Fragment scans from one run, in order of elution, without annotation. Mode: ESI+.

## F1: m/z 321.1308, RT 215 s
321.128 999
319.221 179
135.039 141
196.082 133
272.948 115
283.139 113
304.141 105
131.034 102
187.093 102
91.043 100
303.132 98
183.107 97
201.119 97
246.113 93

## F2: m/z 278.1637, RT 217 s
235.144 999
217.096 859
219.101 816
95.084 805
259.144 720
149.059 623
137.135 612
261.182 612
194.076 602
178.093 580
97.104 569
200.107 569
127.034 558
219.137 558

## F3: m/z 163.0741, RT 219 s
163.077 999
105.029 406

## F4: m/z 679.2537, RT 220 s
365.135 999
337.103 541
366.137 252
338.109 107
337.048 51
365.041 46
363.178 44
367.177 26
455.192 26
357.224 19
232.082 19
383.197 18
677.352 18
178.064 18

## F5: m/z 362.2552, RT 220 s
360.278 999
163.077 970
172.136 635
360.238 550
362.259 493
360.176 353
246.157 341
174.148 307
100.033 293
164.079 259
174.108 220
163.110 219
244.143 215
184.136 209

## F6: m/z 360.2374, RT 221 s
360.232 999
163.076 498
100.041 213
196.131 210
214.142 203
246.169 187
164.077 182
99.079 147
174.152 144
242.169 107
208.111 102
242.137 100
173.090 90
105.030 85

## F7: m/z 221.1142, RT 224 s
221.114 999
95.063 106
149.060 75
139.110 71
171.050 69
195.115 57
147.113 54
179.113 40
173.047 37

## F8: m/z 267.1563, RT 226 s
168.122 999
202.117 963
183.106 950
152.094 938
249.112 890
220.169 853
257.019 853
222.123 816
109.058 670
181.053 658
201.078 646
130.126 609
96.047 597
205.190 597

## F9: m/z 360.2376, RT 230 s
163.073 999
184.132 294
196.130 270
214.149 246
172.134 241
244.149 228
109.103 220
173.108 201
189.105 180
171.101 167
358.253 157
340.236 145
175.029 134
99.083 129

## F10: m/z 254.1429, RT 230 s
235.170 999
254.144 834
149.055 451
105.035 383
173.114 330
179.100 310
180.116 305
165.083 291
193.105 291
163.072 272
99.085 257
155.110 247
238.214 238
219.200 223

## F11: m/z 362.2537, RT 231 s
163.073 999
244.156 506
172.132 476
83.084 396
155.108 306
142.128 295
105.033 292
109.092 237
360.229 234
226.145 214
187.132 204
214.147 192
173.115 188
164.079 149

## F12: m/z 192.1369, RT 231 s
192.133 999
106.071 120
122.101 109
133.105 107
105.062 99
105.050 95
115.118 95
141.058 89
103.043 85
157.105 77
168.052 30

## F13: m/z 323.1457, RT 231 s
233.135 999
307.188 926
307.116 761
307.159 754
289.182 688
220.114 609
321.202 609
183.106 556
304.189 523
130.074 476
179.007 476
205.167 463
125.095 450
305.170 423

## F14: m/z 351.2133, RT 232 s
351.212 999
349.203 162
133.064 72
334.189 65
133.082 46
144.103 44
308.155 43
253.073 40
105.034 39
125.060 39
296.171 36
175.156 36
211.026 35
245.107 34

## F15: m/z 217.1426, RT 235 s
217.141 999
197.001 196
109.104 179
105.023 167
195.054 151
153.130 137
177.037 122
135.116 115
175.073 113
95.089 111
199.130 101
106.035 87

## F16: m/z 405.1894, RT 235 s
405.188 999
280.150 417
233.079 402
111.086 355
373.213 333
249.112 326
243.126 285
171.108 278
167.109 263
358.212 252
119.087 241
141.093 238
369.215 230
167.056 227

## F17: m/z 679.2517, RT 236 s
365.133 999
337.104 581
366.140 293
338.108 115
365.056 83
367.136 71
367.206 61
97.066 35
119.082 32
351.208 30
291.204 30
179.103 29
209.130 29
677.397 29

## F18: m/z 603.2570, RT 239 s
365.137 999
261.104 206
366.134 146
262.100 78
337.090 66
291.169 59
262.068 55
289.141 42
170.096 42
243.093 40
235.153 38
269.114 38
288.073 38
539.268 37

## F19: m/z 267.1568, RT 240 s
249.128 999
205.125 987
221.195 928
187.136 869
223.173 869
234.095 869
209.118 833
204.189 797
157.124 773
109.103 738
193.117 714
136.047 690
153.126 690
161.134 666

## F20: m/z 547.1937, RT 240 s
337.107 999
261.109 218
338.114 145
233.074 93
309.203 93
307.192 72
307.149 64
262.109 52
309.154 48
308.194 42
374.184 40
545.216 39
186.032 37
119.091 36

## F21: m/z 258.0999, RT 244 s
164.077 999
163.072 869
197.014 340
240.136 275
105.028 266
239.128 248
215.019 239
160.980 226
239.155 208
209.075 206
247.089 174
191.103 148
165.129 139
197.083 139

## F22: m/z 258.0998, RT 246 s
163.077 999
215.022 946
164.080 834
197.013 742
258.102 729
240.125 696
179.003 470
118.095 296
197.093 212
160.992 209
239.129 189
111.078 180
165.082 167
173.045 167

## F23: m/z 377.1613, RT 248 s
258.095 999
295.088 371
163.074 331
179.002 234
177.094 219
169.095 214
343.183 199
258.016 197
160.985 182
313.073 182
197.081 177
258.178 177
200.035 174
277.068 174

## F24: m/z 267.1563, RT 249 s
267.154 999
265.139 69
152.995 48
249.173 46
161.077 41
165.125 41
150.993 40
163.062 38
185.119 38
248.174 37
109.071 30
194.977 28
224.111 28
245.093 25

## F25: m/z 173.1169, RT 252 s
173.120 999
155.100 294
109.101 180
113.095 143
150.014 39

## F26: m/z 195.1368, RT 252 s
195.136 999
107.089 160
135.083 160
101.059 153
135.122 143
133.094 133
193.138 133
149.128 131
98.073 126
149.107 121
135.021 114
109.028 85
123.105 51

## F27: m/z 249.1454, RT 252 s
249.143 999
233.157 63
107.084 62
191.003 58
141.119 54
247.208 47
145.054 45
208.125 45
175.169 44
215.084 44
233.069 41
105.034 38
203.139 38
207.101 38

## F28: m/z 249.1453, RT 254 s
231.134 999
231.068 704
188.066 618
151.103 599
177.155 495
97.097 457
109.029 447
233.153 438
135.081 428
173.094 418
205.095 418
233.193 399
151.152 380

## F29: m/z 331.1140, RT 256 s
331.113 999
149.061 354
293.195 87
150.066 70
329.222 57
165.130 50
177.092 48
312.226 40
251.099 37
275.193 37
141.090 36
271.089 35
189.103 34
109.101 34

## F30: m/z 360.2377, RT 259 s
360.233 999
163.076 343
358.224 170
88.036 82
100.037 78
95.089 72
113.000 66
188.127 62
118.053 60
247.084 60
221.131 56
125.099 56
163.029 53
165.085 52

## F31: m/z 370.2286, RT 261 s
370.226 999
209.115 598
281.137 491
368.214 286
209.083 193
277.218 190
213.151 177
351.224 172
207.094 121
251.124 116
323.185 111
293.213 105
195.090 88
165.127 83

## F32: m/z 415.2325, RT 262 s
415.238 999
261.112 481
398.238 321
413.312 281
285.107 268
174.121 242
413.271 231
245.147 226
128.999 223
356.239 223
130.120 221
295.199 218
231.217 210
413.243 210

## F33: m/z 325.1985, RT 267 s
325.195 999
291.199 283
189.115 224
165.092 205
307.188 198
273.148 192
253.148 177
283.262 165
289.182 165
323.270 150
97.068 144
307.114 133
221.123 123
279.203 121

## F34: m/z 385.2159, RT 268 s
385.212 999
383.208 495
195.102 435
251.119 435
181.085 432
383.144 428
267.106 405
365.170 400
293.211 234
275.199 214
383.312 206
291.077 204
243.109 194
179.104 184

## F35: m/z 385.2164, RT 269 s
385.213 999
195.095 493
383.201 244
267.118 231
211.094 210
251.121 200
159.121 139
196.104 133
268.121 110
181.087 94
233.161 94
262.165 93
338.209 93
167.073 88

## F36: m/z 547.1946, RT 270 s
337.104 999
338.100 347
233.078 253
545.348 73
234.077 57
545.258 57
377.194 50
109.104 50
343.179 50
167.106 44
335.167 41
189.111 40
349.188 40
311.196 37

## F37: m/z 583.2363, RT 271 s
583.238 999
523.223 264
267.154 198
201.129 193
580.329 134
261.109 129
463.203 115
337.102 96
221.149 95
580.367 88
581.236 85
581.370 74
115.075 73
581.313 72

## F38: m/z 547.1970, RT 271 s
337.100 999
338.106 114
233.077 109
545.339 71
387.210 61
529.307 49
261.109 46
545.277 45
307.187 39
233.048 38
201.119 37
271.163 37
119.094 36
408.225 36

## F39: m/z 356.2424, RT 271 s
354.230 999
170.198 973
339.215 852
354.279 818
309.150 732
172.080 672
179.073 663
237.199 646
321.177 646
219.137 611
152.114 594
240.166 594
242.169 577
125.098 568

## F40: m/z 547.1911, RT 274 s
337.104 999
338.112 243
233.079 140
261.100 64
234.083 48
339.109 44
545.334 44
545.367 42
337.023 38
545.242 37
93.074 36
233.050 36
545.307 36
158.154 35

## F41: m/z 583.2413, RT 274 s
523.215 999
347.178 798
581.371 457
580.306 450
261.118 416
581.324 409
463.199 389
337.102 382
463.168 379
581.271 372
261.073 358
311.117 348
580.348 348
341.187 317

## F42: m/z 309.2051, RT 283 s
289.180 999
309.202 979
293.214 949
291.191 787
290.185 707
193.123 671
307.184 618
195.096 401
291.124 376
275.188 351
97.096 334
139.118 317
91.056 312
292.199 300

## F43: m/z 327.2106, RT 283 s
308.219 999
325.198 836
327.210 735
307.189 671
309.206 615
290.194 528
205.120 432
181.118 356
123.123 336
274.198 328
273.204 324
285.157 324
293.218 320
193.062 312

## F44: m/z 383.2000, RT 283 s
381.189 999
381.236 559
195.098 279
309.168 231
237.113 227
107.056 206
309.134 204
295.209 199
263.124 181
363.229 180
211.077 160
211.095 159
283.108 159
113.055 155

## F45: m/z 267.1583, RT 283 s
267.156 999
265.133 196
249.178 183
138.100 181
208.103 172
115.077 166
193.127 166
221.179 155
263.076 149
184.175 138
231.090 127
163.151 116
265.252 114
97.101 112

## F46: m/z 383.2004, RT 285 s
383.198 999
381.190 659
381.168 566
195.102 354
381.106 200
365.243 170
367.155 170
167.069 169
211.096 163
267.043 144
149.099 141
243.109 139
181.087 135
187.012 134

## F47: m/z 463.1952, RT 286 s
463.190 999
170.080 473
168.063 139
169.073 129
364.217 73
292.191 58
461.212 50
347.107 49
233.077 47
277.214 43
278.218 34
447.206 34
105.035 32
176.044 32

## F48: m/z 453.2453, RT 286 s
453.251 999
451.274 667
170.080 271
183.106 264
451.206 250
319.236 241
227.121 234
189.115 168
376.305 168
277.202 164
247.067 159
231.088 154
111.123 150
229.100 150

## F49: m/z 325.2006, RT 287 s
291.199 999
307.185 838
289.177 509
323.257 441
273.169 378
223.128 353
323.221 353
191.112 323
309.195 307
135.084 285
263.185 249
323.176 238
209.110 208
221.114 205

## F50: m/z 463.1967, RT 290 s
461.247 999
417.301 564
347.094 422
269.128 403
460.283 403
461.308 399
401.225 390
233.080 385
113.018 362
253.121 362
293.215 362
309.184 362
417.147 362
83.054 344

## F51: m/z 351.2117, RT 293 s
351.209 999
349.193 222
205.122 115
333.199 103
277.143 65
317.214 62
349.130 62
315.200 59
227.127 57
335.255 54
223.091 51
278.126 50
182.079 48
335.230 44

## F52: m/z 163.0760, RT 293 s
163.074 999
105.032 475

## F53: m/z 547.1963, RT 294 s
337.102 999
233.080 212
338.102 184
261.099 113
545.305 96
545.342 80
284.117 63
545.375 59
335.081 58
337.023 51
200.144 51
335.209 51
237.152 45
272.142 44

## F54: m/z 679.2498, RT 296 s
365.135 999
337.103 430
366.138 226
367.209 176
367.147 59
333.203 56
365.044 52
338.097 48
368.210 47
337.207 42
334.209 40
293.209 38
335.083 36
677.413 33

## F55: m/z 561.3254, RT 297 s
561.318 999
227.126 971
373.213 886
387.239 828
415.231 709
543.319 696
213.111 681
401.215 668
525.300 651
559.324 521
355.213 504
233.076 480
356.216 476
337.103 459

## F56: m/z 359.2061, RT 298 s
163.075 999
341.189 450
189.115 390
125.095 291
179.074 225
105.036 167
357.248 150
357.201 135
173.027 124
189.084 124
107.089 117
179.101 114
79.047 112
197.089 107

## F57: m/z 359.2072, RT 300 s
163.074 999
341.180 521
189.111 385
125.096 260
357.211 256
99.079 228
109.101 197
147.041 177
187.129 177
185.041 169
91.058 153
202.155 149
97.063 146
180.078 138

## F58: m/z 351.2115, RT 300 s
351.211 999
349.201 810
349.149 118
121.100 90
308.220 90
259.170 87
333.211 87
163.053 85
237.090 85
207.086 84
254.205 84
293.177 84
149.058 83
315.187 83

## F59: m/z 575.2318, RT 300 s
337.104 999
261.108 576
365.128 477
366.140 182
335.222 180
338.111 164
233.072 150
555.308 115
337.052 106
573.281 69
336.224 68
413.215 65
365.067 61
385.216 61

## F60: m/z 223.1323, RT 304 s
223.133 999
162.098 139
207.176 133
107.087 112
131.083 109
163.111 104
105.073 98
149.125 89
204.142 85
95.043 77
174.099 77
195.134 68
159.115 66
207.133 66

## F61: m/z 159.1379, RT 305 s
159.136 999
89.064 128
97.045 114
85.063 62

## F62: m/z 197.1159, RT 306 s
197.115 999
81.029 181
179.099 127
179.178 124
154.062 120
133.105 119
98.070 117
173.964 112
95.085 95
180.062 88
161.068 85
111.078 83
190.932 76
105.003 75

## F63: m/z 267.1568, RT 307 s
267.154 999
249.164 207
96.091 135
222.194 135
250.175 135
163.062 131
265.274 128
152.103 121
265.216 121
154.116 118
193.118 106
221.030 99
123.071 98
182.041 96

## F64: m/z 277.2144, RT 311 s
277.211 999
161.128 257
135.072 235
259.195 217
121.101 205
93.051 187
187.125 175
207.136 170
151.147 167
117.071 147
261.184 145
181.123 140
261.229 140
85.100 137

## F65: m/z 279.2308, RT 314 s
109.104 999
277.220 976
277.180 766
261.211 704
151.111 676
93.069 647
127.110 619
167.107 511
189.167 386
163.103 352
201.163 352
177.159 346
161.124 341
163.121 341

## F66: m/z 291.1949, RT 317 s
275.192 999
105.069 534
151.111 501
175.115 437
109.097 371
274.183 338
107.088 314
229.188 298
193.100 289
93.067 281
95.054 281
151.078 273
149.085 261
113.062 257

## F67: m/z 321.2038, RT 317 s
321.205 999
301.169 160
185.095 114
245.230 112
301.300 108
319.266 100
107.055 98
291.137 95
176.072 94
155.031 93
168.174 91
319.178 91
198.108 87
105.074 86

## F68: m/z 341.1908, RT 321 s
163.075 999
339.246 557
105.032 371
189.108 182
339.108 172
325.198 165
107.087 116
139.118 116
171.104 109
325.172 109
81.074 96
249.206 94
155.112 93
109.101 90

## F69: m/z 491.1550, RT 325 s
334.095 999
149.059 193
475.106 178
105.034 151
371.080 85
335.096 68
160.990 63
389.084 51
476.118 45
267.052 40
197.012 40
285.068 36
179.002 34
215.019 33

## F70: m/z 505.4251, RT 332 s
505.424 999
149.057 290
293.099 92
193.082 86
487.398 50
294.100 47
233.075 45
503.310 44
95.085 42
421.323 39
403.313 39
349.313 36
279.229 36
251.198 36

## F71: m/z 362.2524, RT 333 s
163.074 999
109.067 284
328.257 229
189.113 218
189.092 215
173.125 201
209.080 193
96.089 190
175.106 190
207.099 190
119.076 188
233.080 188
185.043 185
91.054 182

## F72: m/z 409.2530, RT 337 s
409.252 999
265.142 736
297.161 508
279.148 173
407.235 142
407.324 141
283.148 120
251.115 97
237.110 96
253.124 90
298.167 83
188.019 77
163.081 74
269.138 72

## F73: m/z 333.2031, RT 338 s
333.201 999
149.059 304
150.062 37
165.050 23
297.241 23
173.114 22
95.090 21
315.119 17
150.022 16
147.110 15
121.026 15
85.065 14
279.234 14
105.036 13

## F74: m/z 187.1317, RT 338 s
187.135 999
169.125 284
155.114 162
123.115 122
101.025 111
95.079 98
181.042 90
91.049 79

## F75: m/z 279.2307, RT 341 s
95.084 999
137.108 992
277.207 950
163.146 916
83.083 756
165.130 742
209.153 735
167.108 680
151.147 590
195.095 590
175.110 555
149.093 548
260.209 541
195.138 513

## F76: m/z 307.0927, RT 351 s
307.089 999
179.065 318
291.190 305
163.077 294
105.035 196
193.126 153
143.110 102
305.206 98
179.037 90
143.053 86
158.063 86
190.128 79
265.037 79
109.096 78

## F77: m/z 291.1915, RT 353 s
291.191 999
275.194 58
121.095 24
95.086 23
189.129 23
257.179 22
113.096 20
223.140 20
273.132 20
273.172 19
99.045 17
264.079 13
287.748 13
263.122 12

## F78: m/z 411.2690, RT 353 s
411.269 999
295.151 617
225.111 167
296.156 140
253.139 109
225.087 80
283.158 72
297.167 67
172.132 62
409.186 61
253.088 59
239.106 57
395.233 54
309.165 53

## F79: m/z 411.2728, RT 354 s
411.272 999
169.042 372
295.150 210
225.102 120
189.116 94
170.050 93
241.101 71
211.090 69
209.112 67
249.183 66
275.196 65
163.116 65
183.068 62
409.253 61

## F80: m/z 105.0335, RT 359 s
105.036 999
104.988 247
105.064 177

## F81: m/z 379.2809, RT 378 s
379.280 999
261.112 169
279.232 42
298.233 34
363.321 33
262.090 27
195.110 25
283.110 20
281.221 19
83.089 19
337.219 19
319.207 18
173.114 18
236.201 18

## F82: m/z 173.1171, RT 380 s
173.114 999
155.103 548
130.125 303
155.064 141
133.079 133
119.066 118
154.093 109
109.109 99
109.096 96

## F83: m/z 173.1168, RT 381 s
173.114 999
109.103 610
155.090 328
109.071 147
119.088 144
155.062 130
110.104 109

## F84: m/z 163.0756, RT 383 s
163.072 999
105.035 453
105.021 212
95.085 100
93.063 92
109.084 85
91.057 52

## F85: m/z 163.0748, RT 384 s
163.073 999
105.030 334

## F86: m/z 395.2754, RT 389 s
395.275 999
279.156 276
225.109 120
153.051 89
377.266 70
280.158 46
239.125 43
293.173 37
267.153 25
209.111 19
393.250 17
271.148 17
140.039 15
210.125 14

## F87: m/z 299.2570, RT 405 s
263.236 999
281.249 715
299.254 673
245.228 447
97.101 406
111.117 360
125.132 351
179.144 213
282.251 170
109.102 166
193.162 159
95.085 152
264.231 148
183.134 145

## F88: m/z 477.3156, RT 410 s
477.319 999
335.217 862
247.131 585
317.206 220
336.219 219
183.098 159
417.287 136
248.138 83
325.200 69
459.302 56
335.117 55
176.106 55
337.211 55
111.016 54

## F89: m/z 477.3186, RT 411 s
477.323 999
335.218 810
247.132 622
336.223 245
317.206 215
183.103 176
248.135 169
417.299 98
167.067 90
319.219 89
475.299 83
175.110 59
297.166 55
111.014 52

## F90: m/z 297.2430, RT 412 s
279.229 999
277.219 702
234.217 446
163.110 400
251.236 384
123.113 367
109.100 359
280.234 359
241.194 355
273.122 343
183.128 339
189.118 339
93.063 314
261.193 314

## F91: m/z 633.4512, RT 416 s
633.453 999
337.104 194
630.234 175
311.249 108
347.248 96
631.254 72
195.096 61
631.206 60
251.123 55
338.111 47
631.384 47
262.117 45
631.430 44
365.136 42

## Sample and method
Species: Homo sapiens
Acquired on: maXis
Method: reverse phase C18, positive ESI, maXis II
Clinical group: deceased
Material: skin swab
Extract: 80% methanol
Treatment: decomposition of donor body outdoors
Project: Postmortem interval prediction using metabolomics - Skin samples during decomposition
